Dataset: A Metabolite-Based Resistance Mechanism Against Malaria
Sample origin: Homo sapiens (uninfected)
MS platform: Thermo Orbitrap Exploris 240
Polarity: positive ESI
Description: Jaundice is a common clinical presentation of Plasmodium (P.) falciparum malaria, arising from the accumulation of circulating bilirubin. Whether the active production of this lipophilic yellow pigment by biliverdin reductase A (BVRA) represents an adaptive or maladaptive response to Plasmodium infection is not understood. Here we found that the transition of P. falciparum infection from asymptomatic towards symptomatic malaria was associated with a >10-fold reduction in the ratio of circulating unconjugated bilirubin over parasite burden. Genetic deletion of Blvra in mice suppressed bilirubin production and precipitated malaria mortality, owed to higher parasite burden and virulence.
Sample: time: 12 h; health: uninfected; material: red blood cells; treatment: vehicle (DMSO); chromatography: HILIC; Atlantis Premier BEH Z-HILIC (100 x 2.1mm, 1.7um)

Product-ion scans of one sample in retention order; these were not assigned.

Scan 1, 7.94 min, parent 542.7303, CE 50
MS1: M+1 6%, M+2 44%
> 50 %:
122.9246
15–50 %:
77.9885 96.4680 122.4352 139.6650 206.8871 311.4938

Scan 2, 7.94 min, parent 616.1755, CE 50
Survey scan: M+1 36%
> 50 %:
497.1405 498.1511 557.1606 616.1766

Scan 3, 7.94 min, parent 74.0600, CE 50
> 50 %:
46.0651
4–15 %:
74.0601

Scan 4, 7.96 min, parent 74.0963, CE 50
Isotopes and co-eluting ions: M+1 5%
> 50 %:
74.0964
4–15 %:
46.0650

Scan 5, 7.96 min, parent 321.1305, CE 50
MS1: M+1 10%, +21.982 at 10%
> 50 %:
62.2276 88.1748 106.9477 220.9243 311.2194

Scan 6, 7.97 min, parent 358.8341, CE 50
> 50 %:
58.0735 58.2438 78.5628 93.8118 152.4292 153.5709 194.6439

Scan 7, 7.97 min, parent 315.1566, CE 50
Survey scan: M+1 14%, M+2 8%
> 50 %:
70.8974 76.8823 90.8279 155.7384

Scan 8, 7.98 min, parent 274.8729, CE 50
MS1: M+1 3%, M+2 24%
> 50 %:
67.9203 122.9251
15–50 %:
54.7882 61.2066 183.3116

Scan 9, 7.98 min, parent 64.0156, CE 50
> 50 %:
40.3922

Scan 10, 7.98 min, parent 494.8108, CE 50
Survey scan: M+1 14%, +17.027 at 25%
> 50 %:
53.5591 82.8904 93.7282 151.1040 200.4999

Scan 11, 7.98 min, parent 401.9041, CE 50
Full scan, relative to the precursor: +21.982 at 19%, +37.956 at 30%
> 50 %:
57.1944 79.7906 94.5211 293.0526

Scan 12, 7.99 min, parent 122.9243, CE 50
> 50 %:
76.0942 80.0494
15–50 %:
40.8060 55.2930 79.2101 110.6565

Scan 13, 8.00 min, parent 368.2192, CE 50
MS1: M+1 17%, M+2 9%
> 50 %:
58.9169 67.7392 125.1387 242.6395 322.3743

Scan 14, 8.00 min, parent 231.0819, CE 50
> 50 %:
119.7657

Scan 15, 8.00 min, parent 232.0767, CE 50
> 50 %:
58.1884 105.5146 153.9272

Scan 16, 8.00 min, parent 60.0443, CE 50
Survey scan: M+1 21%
> 50 %:
60.0443
15–50 %:
43.0178
≤ 4 %:
42.0337

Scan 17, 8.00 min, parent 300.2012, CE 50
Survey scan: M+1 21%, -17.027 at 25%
> 50 %:
85.0538 95.0976 113.9709 151.9395

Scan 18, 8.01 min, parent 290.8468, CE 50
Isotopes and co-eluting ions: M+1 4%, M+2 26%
> 50 %:
85.0679 122.9246
15–50 %:
70.6213 96.6936 103.9609 109.3681 127.6053

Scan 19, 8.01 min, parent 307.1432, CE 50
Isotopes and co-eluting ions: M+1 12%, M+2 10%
> 50 %:
187.0537 261.1383
15–50 %:
157.1620 187.0321 259.1228 296.0255

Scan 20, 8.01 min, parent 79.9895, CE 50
> 50 %:
44.7794 55.8598 66.8945

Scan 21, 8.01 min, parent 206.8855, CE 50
> 50 %:
57.6901 102.0066

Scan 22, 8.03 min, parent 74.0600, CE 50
> 50 %:
46.0651
4–15 %:
74.0603

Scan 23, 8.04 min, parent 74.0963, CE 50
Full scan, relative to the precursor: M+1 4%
> 50 %:
74.0964
4–15 %:
46.0651

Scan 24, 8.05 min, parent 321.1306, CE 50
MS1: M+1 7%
> 50 %:
55.7839 58.5733 96.4920 142.7090 160.6819 263.0052

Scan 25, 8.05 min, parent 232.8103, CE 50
> 50 %:
62.0563 96.1674

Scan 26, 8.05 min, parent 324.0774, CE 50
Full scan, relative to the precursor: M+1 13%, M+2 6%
> 50 %:
125.0542 222.0453

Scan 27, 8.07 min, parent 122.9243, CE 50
> 50 %:
76.0944 80.0494
15–50 %:
41.1328 55.6146 82.3020

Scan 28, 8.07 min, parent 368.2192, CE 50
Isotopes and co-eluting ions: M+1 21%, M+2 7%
> 50 %:
54.1901 55.1560 57.4052 74.2480 96.5229 104.3968 221.6346 256.6568 301.4346

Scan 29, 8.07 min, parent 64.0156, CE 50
> 50 %:
40.0204 45.2623 61.4261

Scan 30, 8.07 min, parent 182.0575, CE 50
> 50 %:
139.1231
15–50 %:
44.2599 63.6250 99.8250 103.8306 111.0912
